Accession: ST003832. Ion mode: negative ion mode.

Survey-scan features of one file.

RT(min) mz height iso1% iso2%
4.71 288.976 9.5e4 - -
4.71 253.020 9.2e4 - -
4.71 330.028 8.2e4 - -
4.71 221.040 7.7e4 - -
4.71 418.081 7.4e4 - -
4.71 325.005 6.2e4 - -
4.71 247.027 5.5e4 - -
4.71 303.036 5.1e4 - -
4.71 221.118 4.8e4 - -
4.71 238.979 4.3e4 - -
4.71 375.074 4.3e4 - -
4.71 82.030 4.2e4 - -
4.71 297.048 4.0e4 - -
4.71 86.033 4.0e4 - -
4.71 479.086 3.6e4 - -
4.73 408.097 3.6e5 - -
4.73 364.058 1.5e5 - -
4.73 345.064 2.6e5 - -
4.73 89.047 6.3e4 - -
4.73 117.053 6.2e4 - -
4.73 320.068 3.6e4 - -
4.76 794.152 4.7e4 - -
4.76 129.039 3.8e4 - -
4.78 709.074 1.0e5 - -
4.78 88.041 6.3e4 - -
4.78 116.035 5.5e4 - -
4.78 915.191 5.3e4 - -
4.78 96.009 4.2e4 - -
4.78 284.015 4.0e4 - -
4.81 185.155 3.5e4 - -
4.83 346.059 2.9e5 - -
4.83 76.970 1.8e5 - -
4.83 407.100 1.2e5 - -
4.83 902.179 4.6e4 - -
4.83 142.051 4.4e4 - -
4.83 369.058 3.7e4 - -
4.85 453.107 3.7e4 - -
4.86 841.157 1.4e5 - -
4.86 305.069 8.7e4 - -
4.86 535.075 3.9e4 - -
